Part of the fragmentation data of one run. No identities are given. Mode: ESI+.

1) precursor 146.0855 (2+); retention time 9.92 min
1. (87.045 100.00)
2. (60.082 53.66)
3. (100.076 4.92)
4. (146.083 3.23)
5. (82.066 1.99)
6. (58.066 1.74)

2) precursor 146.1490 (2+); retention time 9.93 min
1. (87.045 100.00)
2. (60.082 51.81)
3. (100.076 4.51)
4. (58.066 2.03)
5. (82.066 1.96)

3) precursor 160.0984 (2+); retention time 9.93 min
1. (101.060 100.00)
2. (60.082 84.80)
3. (55.055 71.32)
4. (83.050 22.13)
5. (59.050 18.48)
6. (58.066 4.04)

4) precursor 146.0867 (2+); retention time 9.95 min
1. (87.045 100.00)
2. (60.082 48.31)
3. (100.076 3.40)
4. (58.066 1.02)

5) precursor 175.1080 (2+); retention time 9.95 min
1. (112.076 100.00)
2. (70.066 94.68)
3. (175.108 27.51)
4. (116.071 13.07)
5. (129.102 10.24)
6. (129.075 5.67)
7. (158.081 5.49)
8. (157.097 4.05)
9. (98.061 3.31)
10. (86.061 2.31)

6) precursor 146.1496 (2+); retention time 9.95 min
1. (87.045 100.00)
2. (60.082 53.36)
3. (100.076 2.44)
4. (58.066 1.70)

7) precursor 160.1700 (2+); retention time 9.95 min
1. (55.055 100.00)
2. (60.082 98.55)
3. (101.060 88.62)
4. (59.050 26.49)
5. (83.050 23.71)
6. (58.066 5.74)

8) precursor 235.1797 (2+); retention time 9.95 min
1. (86.097 100.00)
2. (235.181 46.36)
3. (58.066 4.99)

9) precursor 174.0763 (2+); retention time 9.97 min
1. (128.071 100.00)
2. (174.076 32.74)
3. (82.066 30.18)
4. (55.055 12.04)
5. (114.055 3.50)
6. (100.076 1.30)

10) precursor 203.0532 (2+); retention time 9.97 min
1. (203.053 100.00)
2. (70.066 11.71)
3. (78.507 1.13)
4. (219.405 1.11)
5. (139.076 1.07)
6. (167.070 1.06)
7. (82.037 0.98)
8. (78.523 0.94)
9. (54.123 0.92)
10. (129.139 0.90)

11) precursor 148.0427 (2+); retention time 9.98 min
1. (148.043 100.00)
2. (74.007 73.77)
3. (89.049 61.86)
4. (120.012 51.68)
5. (60.082 40.18)
6. (88.048 21.25)
7. (102.092 16.67)
8. (102.001 13.67)
9. (84.082 11.89)
10. (61.085 10.57)

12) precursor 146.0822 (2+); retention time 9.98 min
1. (87.045 100.00)
2. (60.082 49.60)
3. (100.076 2.68)
4. (58.066 1.34)

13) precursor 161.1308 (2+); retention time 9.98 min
1. (102.064 100.00)
2. (60.082 88.48)
3. (56.058 70.24)
4. (55.055 64.25)
5. (101.060 63.91)
6. (61.085 53.45)
7. (84.053 22.42)
8. (59.050 20.95)
9. (83.050 13.92)
10. (60.053 12.41)

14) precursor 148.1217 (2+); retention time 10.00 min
1. (148.123 100.00)
2. (89.049 34.18)
3. (74.007 33.84)
4. (60.082 26.54)
5. (120.012 23.65)
6. (88.048 15.33)
7. (102.092 7.56)
8. (84.082 7.12)
9. (61.085 5.75)
10. (102.001 5.68)

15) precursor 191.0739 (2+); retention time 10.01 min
1. (191.074 100.00)
2. (61.012 29.30)
3. (127.095 5.47)
4. (145.106 2.93)
5. (97.065 2.05)
6. (101.060 1.83)
7. (105.037 1.67)
8. (83.050 1.59)
9. (102.064 1.42)
10. (55.055 1.33)

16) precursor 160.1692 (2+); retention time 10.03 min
1. (101.060 100.00)
2. (55.055 97.01)
3. (60.082 94.61)
4. (59.050 24.33)
5. (83.050 22.13)
6. (58.066 7.34)

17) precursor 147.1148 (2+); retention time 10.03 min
1. (88.048 100.00)
2. (87.045 81.32)
3. (60.082 54.16)
4. (61.085 39.18)
5. (101.017 5.67)

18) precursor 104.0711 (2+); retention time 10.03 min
1. (58.066 100.00)
2. (104.071 5.16)
3. (86.061 2.54)

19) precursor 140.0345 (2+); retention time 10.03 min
1. (140.034 100.00)
2. (112.040 69.34)
3. (94.029 3.97)
4. (85.689 1.49)
5. (78.394 1.37)
6. (78.423 1.07)
7. (81.948 0.99)
8. (74.942 0.98)
9. (85.657 0.94)
10. (89.721 0.94)

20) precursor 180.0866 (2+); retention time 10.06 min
1. (85.029 100.00)
2. (127.039 72.22)
3. (145.050 57.91)
4. (69.034 30.71)
5. (162.076 12.16)
6. (97.029 11.09)
7. (180.087 10.02)
8. (99.044 7.60)
9. (55.019 7.10)
10. (163.061 6.89)

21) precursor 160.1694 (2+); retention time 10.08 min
1. (55.055 100.00)
2. (101.060 89.52)
3. (60.082 89.20)
4. (59.050 24.89)
5. (83.050 22.06)
6. (58.066 4.53)

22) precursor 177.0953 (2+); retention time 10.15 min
1. (177.095 100.00)
2. (131.090 54.25)
3. (85.085 29.47)
4. (159.085 19.85)
5. (84.082 16.48)
6. (130.086 9.39)
7. (112.076 5.34)
8. (113.080 4.45)
9. (86.033 4.25)
10. (85.456 1.90)

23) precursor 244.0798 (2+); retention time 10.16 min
1. (244.080 100.00)
2. (203.053 17.03)
3. (226.069 9.69)
4. (109.053 3.35)
5. (122.060 1.89)
6. (70.066 1.80)
7. (198.077 1.40)
8. (180.066 0.95)
9. (110.061 0.67)
10. (96.224 0.65)

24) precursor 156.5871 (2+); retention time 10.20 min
1. (109.076 100.00)
2. (170.092 74.66)
3. (96.069 49.93)
4. (121.069 48.54)
5. (112.556 48.36)
6. (124.087 39.11)
7. (126.103 27.29)
8. (153.066 24.93)
9. (95.061 24.74)
10. (72.045 9.77)

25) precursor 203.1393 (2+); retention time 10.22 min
1. (84.081 100.00)
2. (129.102 78.03)
3. (203.139 70.51)
4. (147.113 22.40)
5. (130.086 18.71)
6. (185.128 12.45)
7. (140.107 10.89)
8. (167.118 8.04)
9. (186.112 6.91)
10. (57.034 3.91)

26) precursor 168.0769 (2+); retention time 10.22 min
1. (95.061 100.00)
2. (168.077 96.19)
3. (124.087 8.99)
4. (74.024 4.87)
5. (68.050 3.29)
6. (138.055 3.20)
7. (80.050 2.79)
8. (107.061 1.96)
9. (96.045 1.86)
10. (81.046 1.82)

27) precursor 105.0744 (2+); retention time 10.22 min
1. (59.069 100.00)
2. (58.066 31.13)
3. (105.074 2.66)
4. (78.279 1.81)
5. (81.707 1.71)
6. (93.809 1.63)
7. (64.419 1.62)
8. (78.151 1.57)
9. (81.736 1.56)
10. (81.728 1.50)

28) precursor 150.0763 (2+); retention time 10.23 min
1. (132.066 100.00)
2. (150.076 92.38)
3. (104.071 92.33)
4. (72.045 55.37)
5. (86.061 52.93)
6. (73.029 37.92)
7. (56.050 31.91)
8. (74.061 30.13)
9. (104.053 22.92)
10. (133.032 19.26)

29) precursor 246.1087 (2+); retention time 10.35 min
1. (246.109 100.00)
2. (132.077 10.28)
3. (90.056 7.67)
4. (186.088 6.43)
5. (228.099 4.14)
6. (71.061 2.30)
7. (147.113 2.02)
8. (84.081 1.99)
9. (140.082 1.84)
10. (87.056 1.68)

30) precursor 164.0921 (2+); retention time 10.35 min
1. (164.092 100.00)
2. (118.087 91.02)
3. (104.071 28.15)
4. (146.081 25.46)
5. (100.025 20.51)
6. (56.050 16.93)
7. (86.061 14.76)
8. (102.055 10.86)
9. (70.066 10.83)
10. (100.076 10.36)

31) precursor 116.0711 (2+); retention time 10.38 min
1. (70.066 100.00)
2. (116.071 36.30)

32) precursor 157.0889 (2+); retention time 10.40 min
1. (242.132 100.00)
2. (109.077 37.18)
3. (241.129 32.03)
4. (110.080 27.12)
5. (170.092 25.90)
6. (171.096 25.49)
7. (116.071 15.84)
8. (113.058 15.06)
9. (148.576 13.71)
10. (126.104 12.23)

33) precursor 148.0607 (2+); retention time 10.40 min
1. (102.055 100.00)
2. (56.050 44.58)
3. (124.087 17.65)
4. (84.045 11.95)
5. (73.029 10.03)
6. (70.030 9.75)
7. (74.061 9.62)
8. (85.065 5.29)
9. (84.082 5.26)
10. (112.076 5.11)

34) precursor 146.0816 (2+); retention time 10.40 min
1. (87.045 100.00)
2. (60.082 51.95)
3. (100.076 7.98)
4. (146.082 6.29)
5. (82.066 3.03)
6. (128.071 2.26)
7. (58.066 1.96)
8. (55.055 1.73)

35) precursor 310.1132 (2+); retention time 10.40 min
1. (274.092 100.00)
2. (292.103 32.76)
3. (167.034 25.88)
4. (121.029 22.22)
5. (197.045 17.30)
6. (256.081 11.13)
7. (196.061 9.58)
8. (214.072 9.50)
9. (179.034 9.48)
10. (232.081 9.41)

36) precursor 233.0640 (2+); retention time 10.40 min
1. (233.063 100.00)
2. (95.061 5.36)
3. (215.102 5.30)
4. (108.069 4.25)
5. (137.071 1.84)
6. (122.084 1.61)
7. (197.092 1.50)
8. (179.081 1.48)
9. (82.351 1.45)
10. (86.134 1.39)

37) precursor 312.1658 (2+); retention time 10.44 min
1. (312.166 100.00)
2. (295.140 66.02)
3. (109.076 25.15)
4. (96.069 11.71)
5. (170.093 11.09)
6. (241.130 5.23)
7. (95.061 5.15)
8. (126.103 4.82)
9. (283.140 4.22)
10. (251.151 2.83)

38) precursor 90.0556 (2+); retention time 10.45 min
1. (72.082 100.00)
2. (90.056 58.50)
3. (77.934 13.71)
4. (77.957 9.95)
5. (85.229 9.75)
6. (107.870 9.26)
7. (77.939 8.39)
8. (78.002 8.17)
9. (85.202 8.12)
10. (58.932 7.44)

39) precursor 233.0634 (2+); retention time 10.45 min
1. (233.063 100.00)
2. (215.103 2.69)
3. (95.061 2.51)
4. (137.072 1.11)
5. (72.082 1.01)
6. (81.659 0.98)
7. (122.084 0.97)
8. (179.082 0.96)
9. (108.069 0.92)
10. (211.438 0.89)

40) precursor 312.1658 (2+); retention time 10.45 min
1. (312.167 100.00)
2. (295.140 62.65)
3. (109.076 22.53)
4. (96.069 11.85)
5. (170.092 11.27)
6. (126.103 5.03)
7. (241.129 4.85)
8. (97.076 3.64)
9. (95.061 3.56)
10. (283.140 3.54)

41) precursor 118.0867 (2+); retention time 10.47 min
1. (72.082 100.00)
2. (87.045 46.17)
3. (118.087 24.49)
4. (100.076 21.47)
5. (55.055 10.68)
6. (69.034 6.79)
7. (82.066 1.80)
8. (78.692 1.32)
9. (94.400 1.31)
10. (70.066 1.25)

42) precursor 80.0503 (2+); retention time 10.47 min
1. (80.050 100.00)
2. (53.039 1.64)

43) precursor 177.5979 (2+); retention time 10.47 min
1. (114.067 100.00)
2. (156.587 68.46)
3. (109.076 68.21)
4. (96.069 36.13)
5. (170.093 32.13)
6. (177.598 28.27)
7. (169.085 24.90)
8. (95.061 18.76)
9. (126.103 11.36)
10. (157.088 8.75)

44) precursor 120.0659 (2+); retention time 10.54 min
1. (74.061 100.00)
2. (56.050 18.13)
3. (120.066 15.34)
4. (102.056 6.33)
5. (88.040 2.35)
6. (77.938 1.58)
7. (86.359 1.44)
8. (121.784 1.40)
9. (97.828 1.38)
10. (85.460 1.33)

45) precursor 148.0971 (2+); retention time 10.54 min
1. (148.097 100.00)
2. (87.045 69.53)
3. (102.055 60.16)
4. (85.065 53.56)
5. (112.076 44.04)
6. (102.092 36.47)
7. (56.050 35.38)
8. (84.082 24.18)
9. (130.086 19.25)
10. (67.055 7.73)

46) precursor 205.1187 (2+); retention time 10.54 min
1. (187.108 100.00)
2. (141.102 61.23)
3. (82.066 41.46)
4. (128.071 34.11)
5. (142.086 23.65)
6. (170.082 19.47)
7. (55.055 13.70)
8. (84.082 8.87)
9. (205.118 8.49)
10. (56.050 8.39)

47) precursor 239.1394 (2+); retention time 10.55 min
1. (239.139 100.00)
2. (84.081 79.54)
3. (110.060 46.75)
4. (130.086 42.80)
5. (56.050 5.03)
6. (194.117 4.71)
7. (193.134 2.15)
8. (67.055 1.94)
9. (194.081 1.91)
10. (78.786 1.66)

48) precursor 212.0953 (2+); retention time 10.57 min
1. (212.095 100.00)
2. (58.066 5.81)
3. (72.081 3.96)
4. (123.011 3.33)
5. (90.092 2.72)
6. (88.076 1.16)
7. (59.050 0.89)
8. (168.069 0.83)

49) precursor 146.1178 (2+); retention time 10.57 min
1. (146.117 100.00)
2. (87.045 48.56)
3. (60.082 26.34)
4. (100.076 16.81)
5. (82.066 12.24)
6. (128.071 6.77)
7. (55.055 5.25)
8. (107.878 1.04)
9. (86.358 1.04)
10. (58.066 0.99)

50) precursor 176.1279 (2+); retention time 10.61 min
1. (116.071 100.00)
2. (98.061 99.39)
3. (87.045 84.13)
4. (140.071 47.84)
5. (70.066 36.84)
6. (176.128 23.60)
7. (90.056 22.93)
8. (69.034 8.90)
9. (130.086 4.91)
10. (158.081 4.81)

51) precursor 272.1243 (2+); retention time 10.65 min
1. (272.124 100.00)
2. (226.119 23.02)
3. (110.072 13.44)
4. (83.061 9.80)
5. (93.045 6.34)
6. (95.061 5.39)
7. (211.108 2.76)
8. (254.114 2.64)
9. (69.034 2.45)
10. (82.053 2.19)

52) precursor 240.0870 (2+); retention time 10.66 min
1. (140.034 100.00)
2. (112.040 25.24)
3. (240.085 19.53)
4. (101.060 18.36)
5. (55.055 11.69)
6. (84.081 6.86)
7. (85.085 3.68)
8. (130.086 3.41)
9. (110.061 3.22)
10. (83.050 2.92)

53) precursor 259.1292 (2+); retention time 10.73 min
1. (84.081 100.00)
2. (213.123 97.46)
3. (259.129 84.72)
4. (217.082 22.49)
5. (173.092 11.77)
6. (195.112 10.27)
7. (85.077 9.03)
8. (56.050 7.86)
9. (114.055 6.12)
10. (199.070 5.98)

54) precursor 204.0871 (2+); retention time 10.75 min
1. (204.084 100.00)
2. (131.090 50.54)
3. (84.081 48.07)
4. (158.081 45.58)
5. (85.085 43.90)
6. (186.076 38.72)
7. (130.086 37.65)
8. (168.065 34.77)
9. (140.071 26.68)
10. (81.034 22.46)

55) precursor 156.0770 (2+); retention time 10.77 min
1. (110.072 100.00)
2. (156.077 38.23)
3. (83.061 16.31)
4. (93.045 11.71)
5. (95.061 6.95)
6. (82.053 4.05)
7. (56.050 2.36)
8. (81.046 1.87)
9. (68.050 1.15)

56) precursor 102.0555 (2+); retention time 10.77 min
1. (56.050 100.00)
2. (102.055 13.98)
3. (84.045 7.60)
4. (58.066 1.69)
5. (86.323 1.46)
6. (75.538 1.43)
7. (75.578 1.41)
8. (75.652 1.37)
9. (75.615 1.34)
10. (82.445 1.33)

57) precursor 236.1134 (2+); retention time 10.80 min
1. (218.102 100.00)
2. (86.097 58.54)
3. (236.113 38.09)
4. (87.100 28.59)
5. (200.092 18.74)
6. (182.081 9.28)
7. (86.061 7.58)
8. (87.045 7.51)
9. (97.029 6.43)
10. (98.061 4.70)

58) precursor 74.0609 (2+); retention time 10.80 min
1. (74.061 100.00)
2. (56.050 88.28)
3. (57.034 40.23)
4. (72.178 3.48)
5. (78.592 2.90)
6. (82.126 2.89)
7. (85.902 2.60)
8. (69.260 2.48)
9. (78.555 2.42)
10. (85.841 2.09)

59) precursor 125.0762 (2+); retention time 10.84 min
1. (78.068 100.00)
2. (60.057 69.19)
3. (107.066 31.76)
4. (125.077 10.59)
5. (89.056 3.73)
6. (107.879 1.67)
7. (76.148 1.46)
8. (70.059 1.37)
9. (87.131 1.28)
10. (79.497 1.28)

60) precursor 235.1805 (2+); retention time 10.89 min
1. (86.097 100.00)
2. (235.181 49.78)
3. (58.066 5.69)

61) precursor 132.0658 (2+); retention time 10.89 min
1. (86.061 100.00)
2. (132.066 60.16)
3. (86.097 39.97)
4. (68.050 39.79)
5. (90.056 9.78)
6. (114.092 5.93)
7. (58.066 5.58)
8. (69.071 5.13)
9. (115.051 4.52)
10. (114.055 1.99)

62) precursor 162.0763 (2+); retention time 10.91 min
1. (98.061 100.00)
2. (87.045 77.25)
3. (162.076 56.10)
4. (70.066 24.23)
5. (144.066 21.92)
6. (116.071 17.48)
7. (126.055 16.82)
8. (76.040 16.02)
9. (116.107 9.81)
10. (121.069 8.28)

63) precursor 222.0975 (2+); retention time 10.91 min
1. (222.097 100.00)
2. (204.087 50.20)
3. (176.092 45.21)
4. (186.076 31.98)
5. (84.045 15.50)
6. (68.050 11.40)
7. (98.061 7.05)
8. (158.082 6.60)
9. (144.066 6.26)
10. (142.050 6.17)

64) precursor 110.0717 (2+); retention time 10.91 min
1. (110.072 100.00)
2. (83.061 47.88)
3. (93.045 33.01)
4. (56.050 9.63)
5. (81.046 4.32)
6. (82.053 1.53)
7. (78.044 1.07)
8. (64.420 0.91)
9. (81.605 0.84)
10. (121.795 0.82)

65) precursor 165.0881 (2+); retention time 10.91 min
1. (118.080 100.00)
2. (165.088 44.53)
3. (89.069 16.49)
4. (100.056 11.01)
5. (102.072 6.59)
6. (88.061 5.02)
7. (60.057 3.00)
8. (121.029 1.96)
9. (87.053 1.77)
10. (73.061 1.20)

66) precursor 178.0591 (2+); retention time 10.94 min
1. (178.058 100.00)
2. (132.066 31.37)
3. (133.037 9.39)
4. (160.060 8.74)
5. (118.050 6.41)
6. (86.061 6.27)
7. (86.370 4.81)
8. (68.050 3.72)
9. (79.081 3.20)
10. (79.024 2.81)

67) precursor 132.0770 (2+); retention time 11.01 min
1. (86.061 100.00)
2. (68.050 42.41)
3. (90.056 29.98)
4. (132.077 28.98)
5. (86.097 16.26)
6. (58.066 4.49)
7. (114.055 2.56)
8. (115.051 2.50)
9. (87.056 1.63)
10. (69.071 1.37)

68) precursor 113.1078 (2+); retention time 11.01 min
1. (113.108 100.00)
2. (84.082 2.71)
3. (56.050 0.73)
4. (78.148 0.59)
5. (70.066 0.54)
6. (74.861 0.50)

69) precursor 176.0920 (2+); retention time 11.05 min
1. (176.092 100.00)
2. (158.081 24.74)
3. (98.061 19.40)
4. (140.071 14.45)
5. (116.071 13.67)
6. (87.045 13.54)
7. (130.086 10.49)
8. (112.076 10.16)
9. (82.066 9.56)
10. (68.050 7.43)

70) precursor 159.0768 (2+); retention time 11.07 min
1. (159.077 100.00)
2. (113.071 22.99)
3. (83.061 14.88)
4. (84.045 7.78)
5. (72.045 6.46)
6. (95.061 2.54)
7. (102.092 2.34)
8. (84.082 2.31)
9. (129.595 1.97)
10. (72.082 1.28)

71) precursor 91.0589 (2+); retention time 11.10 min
1. (91.059 100.00)
2. (86.369 10.30)
3. (86.705 8.91)
4. (107.883 8.80)
5. (64.522 8.36)
6. (72.834 8.28)
7. (75.974 8.23)
8. (76.032 8.22)
9. (87.115 7.92)
10. (72.857 7.70)

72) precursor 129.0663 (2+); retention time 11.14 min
1. (83.061 100.00)
2. (129.066 42.75)
3. (56.050 4.50)

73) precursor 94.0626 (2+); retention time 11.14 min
1. (94.063 100.00)
2. (72.382 27.39)
3. (69.481 26.81)
4. (78.837 26.34)
5. (72.405 25.85)
6. (78.810 24.46)
7. (69.459 23.62)
8. (78.832 23.41)
9. (96.228 23.12)
10. (86.354 21.34)

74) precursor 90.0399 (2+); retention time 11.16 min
1. (76.246 100.00)
2. (73.051 99.93)
3. (96.230 96.88)
4. (73.129 93.83)
5. (79.512 93.27)
6. (76.193 92.58)
7. (67.305 89.94)
8. (73.039 87.52)
9. (76.287 87.31)
10. (76.165 82.94)

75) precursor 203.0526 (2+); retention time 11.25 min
1. (203.053 100.00)
2. (84.082 8.98)
3. (140.107 4.84)
4. (130.087 4.35)
5. (129.139 3.07)
6. (186.091 2.89)
7. (186.111 2.14)
8. (112.112 1.48)
9. (79.489 1.13)
10. (83.029 1.02)

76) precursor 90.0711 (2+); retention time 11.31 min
1. (86.359 100.00)
2. (78.974 62.72)
3. (72.442 62.23)
4. (54.126 58.59)
5. (86.382 56.65)
6. (104.812 56.55)
7. (82.668 56.36)
8. (64.414 55.10)
9. (82.378 52.57)
10. (58.930 50.19)

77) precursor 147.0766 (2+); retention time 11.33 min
1. (84.045 100.00)
2. (130.050 88.72)
3. (147.077 11.82)
4. (101.071 7.37)
5. (56.050 6.87)
6. (88.040 6.43)
7. (123.964 6.32)
8. (102.055 4.19)
9. (64.928 4.01)
10. (78.845 1.74)

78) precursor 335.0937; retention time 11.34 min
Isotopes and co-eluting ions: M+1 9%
1. (335.095 100.00)
2. (173.043 1.21)

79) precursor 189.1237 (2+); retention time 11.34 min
1. (84.081 100.00)
2. (129.102 67.24)
3. (189.124 59.72)
4. (130.087 18.42)
5. (172.097 15.03)
6. (147.113 13.93)
7. (126.091 9.86)
8. (171.113 6.94)
9. (153.103 5.86)
10. (67.055 4.28)

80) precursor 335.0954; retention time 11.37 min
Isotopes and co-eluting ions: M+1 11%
1. (335.095 100.00)
2. (173.042 1.48)

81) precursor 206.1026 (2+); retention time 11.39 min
1. (206.103 100.00)
2. (188.092 16.83)
3. (170.081 11.44)
4. (80.050 6.34)
5. (110.060 5.94)
6. (60.045 5.76)
7. (122.060 5.33)
8. (106.066 2.91)
9. (134.060 2.88)
10. (140.071 2.63)

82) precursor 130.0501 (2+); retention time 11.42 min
1. (84.045 100.00)
2. (130.050 30.96)
3. (84.081 5.67)
4. (56.050 5.27)
5. (85.029 3.23)
6. (102.055 2.27)

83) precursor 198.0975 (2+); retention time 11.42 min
1. (85.029 100.00)
2. (91.040 79.64)
3. (145.050 75.39)
4. (163.060 73.68)
5. (97.029 42.70)
6. (127.039 38.92)
7. (61.029 32.98)
8. (58.066 14.72)
9. (81.902 11.69)
10. (78.377 11.26)

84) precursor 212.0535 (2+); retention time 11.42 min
1. (212.054 100.00)
2. (58.066 73.05)
3. (72.082 61.24)
4. (90.092 50.43)
5. (123.011 44.21)
6. (140.034 21.60)
7. (88.076 20.54)
8. (112.040 15.31)
9. (59.050 14.06)
10. (168.069 12.58)

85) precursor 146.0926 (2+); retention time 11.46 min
1. (146.093 100.00)
2. (87.045 37.11)
3. (86.061 28.03)
4. (104.071 11.13)
5. (60.056 9.27)
6. (128.082 8.55)
7. (69.034 4.71)
8. (111.056 3.99)
9. (129.066 2.99)
10. (82.066 1.01)

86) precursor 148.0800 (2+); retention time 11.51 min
1. (84.045 100.00)
2. (102.055 31.88)
3. (130.050 31.81)
4. (71.050 25.49)
5. (113.060 24.06)
6. (88.040 23.38)
7. (89.024 14.92)
8. (131.054 13.32)
9. (130.087 10.69)
10. (85.048 9.76)

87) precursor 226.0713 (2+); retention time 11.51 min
1. (226.071 100.00)
2. (96.045 98.24)
3. (84.081 46.68)
4. (85.029 44.34)
5. (85.085 32.25)
6. (131.090 30.44)
7. (130.087 26.46)
8. (131.034 9.69)
9. (97.048 7.60)
10. (56.050 3.33)

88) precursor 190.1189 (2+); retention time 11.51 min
1. (130.050 100.00)
2. (84.045 53.12)
3. (148.060 23.36)
4. (173.092 22.94)
5. (84.081 21.63)
6. (102.055 12.59)
7. (85.085 11.96)
8. (154.050 11.75)
9. (130.106 10.58)
10. (127.087 9.84)

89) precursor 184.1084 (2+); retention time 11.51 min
1. (184.108 100.00)
2. (110.084 37.28)
3. (109.076 27.73)
4. (140.118 25.61)
5. (123.092 12.27)
6. (95.061 5.04)
7. (68.050 3.64)
8. (111.092 3.46)
9. (139.087 3.05)
10. (70.066 2.89)

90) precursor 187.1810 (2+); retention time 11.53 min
1. (170.154 100.00)
2. (187.180 60.69)
3. (72.082 49.98)
4. (71.086 5.76)
5. (99.081 3.45)
6. (85.924 2.71)
7. (121.777 2.68)
8. (85.915 2.46)
9. (77.937 2.19)
10. (82.094 2.14)

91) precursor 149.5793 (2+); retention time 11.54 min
1. (110.072 100.00)
2. (156.077 38.92)
3. (104.071 26.20)
4. (210.087 20.09)
5. (86.061 18.03)
6. (227.113 9.01)
7. (77.944 7.10)
8. (78.071 6.54)
9. (121.782 6.53)
10. (74.757 6.26)

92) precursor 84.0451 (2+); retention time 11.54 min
1. (84.045 100.00)
2. (56.050 41.41)
3. (74.674 1.84)
4. (96.222 1.78)
5. (89.132 1.70)
6. (98.306 1.57)
7. (78.091 1.54)
8. (103.539 1.50)
9. (58.931 1.42)
10. (77.953 1.42)

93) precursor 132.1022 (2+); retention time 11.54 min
1. (86.097 100.00)
2. (86.061 85.45)
3. (132.102 28.37)
4. (90.056 23.33)
5. (68.050 20.18)
6. (69.070 15.10)
7. (72.056 14.39)
8. (72.045 11.71)
9. (114.091 9.95)
10. (84.045 5.41)

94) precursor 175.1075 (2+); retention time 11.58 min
1. (157.061 100.00)
2. (84.045 94.29)
3. (129.066 52.53)
4. (130.050 46.79)
5. (83.061 39.70)
6. (111.056 29.60)
7. (56.050 28.69)
8. (115.087 21.43)
9. (68.050 13.02)
10. (70.066 12.84)

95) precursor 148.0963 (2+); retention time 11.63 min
1. (84.045 100.00)
2. (130.050 37.21)
3. (102.055 35.72)
4. (56.050 7.01)
5. (148.097 2.92)
6. (85.029 2.26)

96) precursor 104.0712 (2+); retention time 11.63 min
1. (87.045 100.00)
2. (86.061 34.59)
3. (69.034 26.17)
4. (104.071 9.01)
5. (58.066 7.55)
6. (68.050 2.79)
7. (121.781 2.71)
8. (94.001 2.57)
9. (107.874 2.54)
10. (82.026 2.32)

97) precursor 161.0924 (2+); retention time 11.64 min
1. (90.056 100.00)
2. (161.092 63.13)
3. (114.055 49.10)
4. (144.066 28.98)
5. (143.081 16.10)
6. (72.045 13.40)
7. (132.065 10.77)
8. (73.029 8.29)
9. (86.172 3.33)
10. (74.061 3.13)

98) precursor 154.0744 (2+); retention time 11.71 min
1. (89.056 100.00)
2. (136.064 39.16)
3. (107.066 33.64)
4. (113.000 17.86)
5. (154.074 16.08)
6. (60.057 9.03)

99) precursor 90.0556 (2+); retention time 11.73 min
1. (90.056 100.00)
2. (72.045 55.76)
3. (72.081 19.40)
4. (61.029 4.54)
5. (79.639 3.49)
6. (73.053 3.21)
7. (76.334 3.14)
8. (73.140 2.90)
9. (77.937 2.84)
10. (70.691 2.71)

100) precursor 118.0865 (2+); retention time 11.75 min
1. (101.060 100.00)
2. (55.055 53.56)
3. (56.050 36.82)
4. (100.076 35.86)
5. (72.082 23.89)
6. (83.050 17.05)
7. (118.087 14.59)
8. (59.050 12.40)
9. (82.066 3.69)

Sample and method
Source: Homo sapiens
Instrument: Thermo Q Exactive HF hybrid Orbitrap
Preparation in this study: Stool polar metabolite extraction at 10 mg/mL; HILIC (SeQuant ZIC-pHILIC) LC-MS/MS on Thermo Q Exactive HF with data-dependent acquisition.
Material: feces
Clinical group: peanut allergic
This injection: allergic infant: Allergic 8 yrs; chromatography: HILIC; SeQuant ZIC-pHILIC (150 x 2.1 mm,5um)
Study: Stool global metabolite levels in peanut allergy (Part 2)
